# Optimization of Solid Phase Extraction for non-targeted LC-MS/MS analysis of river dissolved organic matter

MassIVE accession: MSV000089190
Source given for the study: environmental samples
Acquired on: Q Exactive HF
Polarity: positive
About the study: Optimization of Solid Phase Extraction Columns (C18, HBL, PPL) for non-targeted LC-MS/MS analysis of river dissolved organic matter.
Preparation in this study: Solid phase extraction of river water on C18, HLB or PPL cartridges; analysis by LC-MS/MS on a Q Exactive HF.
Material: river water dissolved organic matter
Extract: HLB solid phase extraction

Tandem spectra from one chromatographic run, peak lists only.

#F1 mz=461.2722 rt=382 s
74.097; I=5 | 81.070; I=3 | 83.049; I=3 | 106.099; I=2 | 109.065; I=3 | 121.101; I=3 | 131.085; I=3 | 133.101; I=3 | 179.106; I=2 | 203.108; I=3 | 217.075; I=20 | 222.138; I=2 | 236.172; I=2 | 283.131; I=3 | 295.169; I=3 | 303.327; I=6 | 331.210; I=23 | 389.210; I=66 | 389.251; I=100 | 403.228; I=5 | 461.269; I=67

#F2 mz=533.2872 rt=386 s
51.907; I=2 | 57.070; I=5 | 74.097; I=40 | 95.014; I=3 | 107.086; I=3 | 119.086; I=4 | 145.101; I=3 | 174.128; I=2 | 199.087; I=6 | 429.275; I=3 | 460.198; I=45 | 461.182; I=100 | 533.281; I=3

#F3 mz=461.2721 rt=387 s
59.943; I=2 | 69.034; I=2 | 74.097; I=4 | 81.070; I=2 | 83.086; I=2 | 105.070; I=2 | 119.086; I=4 | 121.064; I=3 | 121.101; I=2 | 123.080; I=3 | 135.081; I=3 | 149.095; I=2 | 161.095; I=2 | 163.113; I=2 | 239.142; I=2 | 286.264; I=2 | 303.325; I=4 | 331.208; I=8 | 389.255; I=100 | 461.277; I=72

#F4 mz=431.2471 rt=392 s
74.097; I=4 | 84.081; I=4 | 95.086; I=4 | 109.065; I=3 | 111.082; I=3 | 119.086; I=3 | 135.080; I=3 | 147.081; I=4 | 159.117; I=3 | 169.102; I=2 | 175.076; I=2 | 181.084; I=4 | 194.088; I=2 | 195.150; I=10 | 196.152; I=16 | 197.155; I=6 | 206.084; I=3 | 207.092; I=46 | 208.095; I=100 | 209.099; I=52 | 229.123; I=3 | 303.328; I=3 | 373.223; I=3 | 388.229; I=5

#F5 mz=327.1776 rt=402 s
54.053; I=3 | 69.034; I=3 | 81.070; I=5 | 95.086; I=7 | 98.984; I=7 | 107.085; I=4 | 109.065; I=4 | 109.102; I=4 | 111.092; I=12 | 119.085; I=6 | 121.102; I=4 | 131.086; I=5 | 133.101; I=5 | 141.071; I=3 | 143.021; I=4 | 145.102; I=4 | 147.081; I=6 | 147.117; I=4 | 157.101; I=7 | 175.076; I=4 | 186.919; I=4 | 193.103; I=4 | 197.096; I=5 | 209.133; I=5 | 211.077; I=4 | 211.113; I=4 | 220.092; I=10 | 225.090; I=10 | 226.159; I=8 | 244.947; I=3 | 253.155; I=4 | 281.153; I=9 | 309.112; I=4 | 309.149; I=9 | 309.185; I=5 | 327.179; I=100

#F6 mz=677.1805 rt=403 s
221.098; I=6 | 445.121; I=11 | 459.135; I=6 | 472.144; I=11 | 473.152; I=7 | 504.136; I=11 | 517.144; I=17 | 526.132; I=3 | 527.127; I=7 | 540.131; I=4 | 541.141; I=8 | 543.122; I=31 | 544.129; I=9 | 545.171; I=9 | 554.151; I=15 | 555.161; I=3 | 556.067; I=3 | 556.167; I=100 | 558.149; I=3 | 561.130; I=4 | 572.158; I=3 | 574.178; I=15 | 575.141; I=3 | 576.152; I=4 | 586.042; I=3 | 586.141; I=48 | 589.165; I=4 | 590.167; I=4 | 599.148; I=27 | 600.158; I=3 | 615.179; I=4 | 617.161; I=16 | 618.164; I=3 | 627.139; I=9 | 659.168; I=43 | 677.179; I=15

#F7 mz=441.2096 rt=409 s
55.055; I=5 | 57.071; I=6 | 59.050; I=9 | 63.004; I=5 | 69.070; I=6 | 74.097; I=17 | 93.070; I=6 | 95.086; I=6 | 107.086; I=8 | 109.102; I=6 | 119.086; I=5 | 174.188; I=6 | 303.335; I=7 | 375.730; I=5 | 441.209; I=100

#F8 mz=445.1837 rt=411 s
69.034; I=8 | 74.097; I=11 | 90.890; I=6 | 93.902; I=6 | 95.085; I=11 | 107.086; I=12 | 109.101; I=6 | 121.064; I=9 | 147.081; I=7 | 147.117; I=8 | 175.112; I=10 | 185.131; I=7 | 229.120; I=7 | 298.117; I=7 | 339.806; I=7 | 387.178; I=14 | 427.209; I=11 | 442.321; I=7 | 445.180; I=100

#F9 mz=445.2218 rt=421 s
67.055; I=28 | 69.071; I=30 | 74.097; I=66 | 91.055; I=25 | 93.070; I=35 | 95.086; I=44 | 107.086; I=32 | 109.045; I=64 | 133.101; I=56 | 173.097; I=40 | 173.133; I=32 | 279.212; I=29 | 303.306; I=26 | 381.209; I=35 | 387.233; I=100 | 427.231; I=60

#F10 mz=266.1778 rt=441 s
91.055; I=3 | 106.065; I=3 | 149.960; I=2 | 168.080; I=4 | 182.096; I=24 | 183.104; I=35 | 209.105; I=23 | 210.128; I=66 | 223.123; I=13 | 224.106; I=5 | 224.131; I=100 | 234.149; I=3 | 251.153; I=8 | 266.177; I=12

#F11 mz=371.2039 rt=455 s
69.034; I=4 | 69.070; I=4 | 74.097; I=4 | 81.070; I=4 | 91.058; I=4 | 93.070; I=5 | 95.086; I=6 | 107.086; I=7 | 109.101; I=7 | 119.085; I=5 | 137.096; I=4 | 147.079; I=5 | 147.117; I=4 | 185.132; I=4 | 270.090; I=4 | 285.007; I=4 | 307.168; I=5 | 311.161; I=4 | 325.179; I=5 | 353.175; I=6 | 371.201; I=100

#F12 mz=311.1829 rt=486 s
51.963; I=3 | 55.055; I=4 | 57.071; I=9 | 61.890; I=3 | 71.086; I=7 | 81.071; I=6 | 93.070; I=4 | 95.086; I=4 | 107.086; I=4 | 109.065; I=4 | 119.086; I=5 | 121.101; I=8 | 123.081; I=5 | 123.118; I=4 | 133.101; I=6 | 135.081; I=5 | 146.024; I=12 | 206.165; I=4 | 219.163; I=12 | 223.111; I=5 | 265.061; I=9 | 265.161; I=4 | 268.824; I=4 | 293.156; I=11 | 311.183; I=100
